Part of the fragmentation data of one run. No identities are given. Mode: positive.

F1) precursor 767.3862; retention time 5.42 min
[261.129, 0.69]  [438.844, 0.72]  [595.339, 0.75]  [616.444, 0.61]  [617.930, 0.74]  [628.464, 0.72]  [726.172, 1.00]

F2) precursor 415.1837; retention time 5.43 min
[171.100, 1.00]  [199.108, 0.08]  [227.132, 0.38]  [236.191, 0.10]  [262.878, 0.12]  [278.893, 0.11]  [280.031, 0.08]  [292.225, 0.21]  [295.027, 0.16]  [298.984, 0.08]  [311.137, 0.08]  [312.296, 0.17]  [313.140, 0.09]  [326.170, 0.10]  [329.178, 0.09]  [333.177, 0.13]  [335.193, 0.15]  [339.120, 0.17]  [358.880, 0.11]  [361.321, 0.15]  [373.053, 0.20]  [375.310, 0.11]  [377.196, 0.11]  [377.331, 0.15]  [381.214, 0.08]  [385.210, 0.09]  [399.235, 0.10]  [415.180, 0.16]

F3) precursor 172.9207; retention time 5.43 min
[150.121, 0.04]  [153.037, 0.03]  [155.970, 0.06]  [157.978, 0.04]  [158.002, 1.00]  [158.010, 0.26]

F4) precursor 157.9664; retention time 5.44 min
[156.992, 0.01]  [157.061, 0.01]  [157.099, 0.16]  [157.109, 0.06]  [157.131, 0.01]  [157.166, 0.01]  [158.002, 0.62]  [158.031, 0.01]  [158.063, 0.01]  [158.096, 1.00]  [158.147, 0.16]  [158.156, 0.29]

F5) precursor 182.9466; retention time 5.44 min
[154.099, 1.00]  [155.086, 0.51]  [163.054, 0.60]  [167.073, 0.79]  [167.140, 0.89]  [168.143, 0.92]  [174.914, 0.57]  [180.097, 0.57]

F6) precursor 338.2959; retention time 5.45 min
[156.138, 0.09]  [163.147, 0.22]  [170.157, 0.06]  [177.166, 0.12]  [191.185, 0.07]  [198.191, 0.06]  [205.192, 0.09]  [209.032, 0.05]  [212.204, 0.07]  [219.210, 0.05]  [233.225, 0.08]  [237.224, 0.05]  [240.231, 0.05]  [247.243, 0.10]  [258.866, 0.05]  [268.260, 0.05]  [278.911, 0.05]  [282.286, 0.08]  [301.069, 0.60]  [301.081, 0.69]  [303.296, 0.30]  [303.306, 0.58]  [304.310, 0.22]  [304.322, 0.08]  [321.316, 1.00]  [321.336, 0.11]  [322.235, 0.05]  [322.322, 0.19]

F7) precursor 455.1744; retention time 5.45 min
[199.145, 0.22]  [210.079, 0.13]  [223.126, 0.17]  [242.031, 0.21]  [243.126, 0.14]  [259.800, 0.11]  [263.236, 0.12]  [270.074, 0.12]  [282.143, 0.17]  [287.210, 0.14]  [293.043, 0.19]  [293.178, 0.15]  [299.152, 0.13]  [302.701, 0.15]  [344.933, 0.14]  [348.962, 0.20]  [350.140, 0.12]  [355.156, 0.15]  [370.977, 0.14]  [372.758, 0.11]  [381.182, 0.13]  [392.256, 0.11]  [396.241, 0.12]  [401.240, 0.11]  [413.261, 0.44]  [413.271, 1.00]  [414.110, 0.14]  [427.749, 0.14]

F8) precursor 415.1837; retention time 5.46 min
[150.101, 0.49]  [201.017, 0.44]  [250.120, 0.54]  [257.036, 0.57]  [275.081, 0.44]  [313.079, 0.44]  [313.215, 0.50]  [315.238, 0.87]  [323.120, 0.43]  [327.158, 0.86]  [328.178, 1.00]  [330.957, 0.43]  [331.854, 0.97]  [333.767, 0.54]  [334.090, 0.54]  [334.905, 0.46]  [335.109, 0.51]  [335.186, 0.50]  [336.293, 0.59]  [356.178, 0.50]  [357.198, 0.64]  [359.178, 0.41]  [370.302, 0.47]  [374.018, 0.57]  [375.054, 0.44]  [381.200, 0.64]  [398.187, 0.54]  [398.242, 0.53]

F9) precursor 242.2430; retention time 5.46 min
[155.001, 0.70]  [156.002, 0.22]  [156.010, 0.27]  [158.958, 0.23]  [158.966, 0.19]  [160.951, 0.40]  [182.899, 0.23]  [183.069, 0.46]  [185.986, 0.19]  [200.003, 1.00]  [201.007, 0.37]  [201.079, 0.26]  [202.009, 0.19]  [202.954, 0.25]  [203.027, 0.20]  [203.111, 0.41]  [203.940, 0.27]  [205.082, 0.41]  [222.139, 0.18]  [225.146, 0.24]  [226.155, 0.21]  [227.169, 0.25]

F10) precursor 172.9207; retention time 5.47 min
[149.981, 0.09]  [153.032, 0.11]  [154.099, 0.07]  [155.085, 0.09]  [156.025, 0.14]  [157.998, 1.00]  [158.007, 0.98]  [158.994, 0.07]

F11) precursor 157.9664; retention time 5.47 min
[157.001, 0.01]  [157.009, 0.01]  [157.080, 0.02]  [157.101, 0.02]  [157.111, 0.03]  [158.002, 0.41]  [158.044, 0.01]  [158.068, 0.03]  [158.096, 1.00]  [158.123, 0.02]  [158.130, 0.01]  [158.145, 0.04]  [158.154, 0.21]  [158.192, 0.01]

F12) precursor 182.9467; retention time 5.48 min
[155.077, 0.86]  [155.090, 1.00]

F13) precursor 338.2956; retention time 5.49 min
[150.141, 0.05]  [153.129, 0.04]  [153.134, 0.06]  [155.108, 0.05]  [156.140, 0.05]  [163.145, 0.05]  [170.150, 0.05]  [177.162, 0.15]  [191.174, 0.05]  [198.188, 0.05]  [226.217, 0.05]  [233.221, 0.04]  [233.234, 0.06]  [235.242, 0.04]  [251.233, 0.05]  [254.060, 0.07]  [265.251, 0.04]  [268.257, 0.13]  [282.281, 0.04]  [296.147, 0.10]  [299.108, 0.05]  [301.076, 1.00]  [301.122, 0.04]  [303.303, 0.82]  [304.309, 0.18]  [321.318, 0.76]  [322.305, 0.05]  [322.321, 0.15]

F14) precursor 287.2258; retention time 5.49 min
[226.216, 1.00]  [227.218, 0.10]  [270.243, 0.15]

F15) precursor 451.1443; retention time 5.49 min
[235.012, 0.03]  [241.042, 0.02]  [299.147, 0.08]  [299.166, 0.03]  [301.139, 0.02]  [307.137, 0.02]  [311.172, 0.03]  [317.121, 0.03]  [321.132, 1.00]  [322.116, 0.03]  [322.134, 0.15]  [335.150, 0.04]  [368.978, 0.04]  [369.012, 0.03]  [387.348, 0.02]  [392.936, 0.03]  [412.160, 0.02]  [413.265, 0.11]  [413.277, 0.05]  [414.250, 0.02]

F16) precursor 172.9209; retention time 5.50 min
[155.085, 0.04]  [156.971, 0.04]  [157.063, 0.04]  [157.968, 0.04]  [158.003, 1.00]  [158.997, 0.04]  [159.010, 0.07]  [159.119, 0.06]  [160.796, 0.04]

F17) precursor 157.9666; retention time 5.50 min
[155.004, 1.00]

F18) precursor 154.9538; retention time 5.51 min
[153.960, 0.09]  [154.020, 0.08]  [154.074, 0.31]  [154.991, 1.00]  [155.001, 0.16]  [155.018, 0.08]  [155.068, 0.09]  [155.080, 0.24]  [155.107, 0.22]  [155.118, 0.18]  [155.142, 0.10]  [155.155, 0.10]

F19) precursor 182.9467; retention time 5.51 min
[151.021, 0.68]  [153.084, 0.82]  [153.090, 0.60]  [155.084, 1.00]

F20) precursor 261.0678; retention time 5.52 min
[163.107, 0.49]  [166.962, 0.50]  [176.063, 0.41]  [177.934, 0.80]  [177.964, 0.79]  [196.934, 0.44]  [201.071, 0.46]  [203.015, 0.45]  [211.926, 0.51]  [215.084, 0.59]  [217.046, 0.82]  [219.062, 0.54]  [221.093, 0.47]  [221.110, 0.45]  [223.904, 1.00]  [243.103, 0.59]  [244.805, 0.50]

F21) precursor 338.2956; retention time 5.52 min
[151.149, 0.05]  [153.126, 0.05]  [163.151, 0.08]  [165.165, 0.05]  [167.142, 0.05]  [170.157, 0.06]  [177.166, 0.07]  [181.195, 0.05]  [205.198, 0.05]  [226.211, 0.07]  [227.227, 0.05]  [240.235, 0.17]  [247.243, 0.05]  [248.251, 0.05]  [254.254, 0.07]  [257.069, 0.05]  [268.268, 0.05]  [279.278, 0.05]  [300.071, 0.05]  [301.074, 1.00]  [301.137, 0.11]  [301.150, 0.07]  [303.305, 0.58]  [304.308, 0.14]  [318.163, 0.07]  [321.316, 0.79]  [322.321, 0.22]  [323.335, 0.05]

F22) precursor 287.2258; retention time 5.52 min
[156.009, 0.09]  [161.102, 0.11]  [190.057, 0.06]  [198.049, 0.06]  [206.918, 0.19]  [207.146, 0.14]  [226.177, 0.06]  [226.206, 0.37]  [226.218, 1.00]  [227.215, 0.11]  [227.225, 0.13]  [229.933, 0.08]  [229.999, 0.10]  [231.131, 0.05]  [231.993, 0.07]  [236.882, 0.14]  [244.935, 0.06]  [247.084, 0.07]  [247.129, 0.07]  [247.948, 0.07]  [248.926, 0.07]  [249.150, 0.10]  [249.169, 0.07]  [249.189, 0.15]  [250.183, 0.07]  [270.241, 0.26]  [270.258, 0.07]  [272.188, 0.07]

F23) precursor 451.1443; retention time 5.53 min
[299.147, 0.03]  [299.158, 0.02]  [321.132, 1.00]  [322.137, 0.20]  [367.185, 0.02]  [413.260, 0.05]  [413.278, 0.03]  [437.211, 0.03]

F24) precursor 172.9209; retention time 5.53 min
[154.998, 0.04]  [158.001, 1.00]  [158.102, 0.07]  [158.954, 0.04]  [159.009, 0.04]

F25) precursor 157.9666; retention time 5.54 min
[156.957, 0.01]  [156.989, 0.02]  [157.060, 0.01]  [157.068, 0.01]  [157.078, 0.02]  [157.089, 0.10]  [157.102, 0.03]  [157.110, 0.01]  [158.004, 0.40]  [158.068, 0.03]  [158.095, 1.00]  [158.154, 0.27]

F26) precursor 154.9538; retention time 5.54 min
[153.993, 0.14]  [154.026, 0.07]  [154.057, 0.06]  [154.072, 0.06]  [154.111, 0.14]  [154.125, 0.33]  [154.968, 0.10]  [154.988, 0.35]  [154.996, 0.72]  [155.074, 0.33]  [155.107, 1.00]  [155.121, 0.25]  [155.166, 0.24]

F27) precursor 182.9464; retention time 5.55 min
[155.087, 1.00]  [165.054, 0.48]  [165.993, 0.57]  [180.799, 0.77]

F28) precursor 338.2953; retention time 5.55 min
[151.147, 0.04]  [153.128, 0.05]  [163.149, 0.11]  [170.156, 0.04]  [178.172, 0.04]  [191.181, 0.07]  [195.170, 0.07]  [205.194, 0.05]  [209.190, 0.05]  [233.224, 0.06]  [237.221, 0.08]  [251.084, 0.05]  [255.072, 0.04]  [255.123, 0.04]  [255.254, 0.04]  [255.832, 0.05]  [256.070, 0.05]  [265.258, 0.05]  [268.260, 0.05]  [300.063, 0.09]  [301.076, 1.00]  [301.124, 0.05]  [301.142, 0.15]  [303.307, 0.57]  [304.309, 0.11]  [321.316, 0.59]  [322.314, 0.13]  [323.187, 0.05]

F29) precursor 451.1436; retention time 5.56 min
[187.092, 0.11]  [199.139, 0.05]  [213.138, 0.04]  [248.862, 0.05]  [275.078, 0.04]  [299.135, 0.05]  [299.151, 0.09]  [306.765, 0.04]  [309.125, 0.04]  [314.932, 0.04]  [321.129, 1.00]  [321.147, 0.33]  [322.125, 0.04]  [322.143, 0.22]  [323.136, 0.05]  [328.902, 0.07]  [335.138, 0.09]  [351.176, 0.06]  [356.358, 0.08]  [368.983, 0.07]  [371.160, 0.05]  [371.815, 0.05]  [378.305, 0.04]  [411.213, 0.05]  [413.248, 0.06]  [413.269, 0.24]  [414.261, 0.05]  [426.166, 0.04]

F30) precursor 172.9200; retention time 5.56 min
[152.964, 0.04]  [153.103, 0.12]  [154.967, 0.05]  [156.030, 0.04]  [158.001, 1.00]  [169.998, 0.05]

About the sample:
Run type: blank
Method: UPLC-QTOF DDA MS/MS, 1 uL injection
Project: Zostera 171106 CDWpeak 150-1200mz
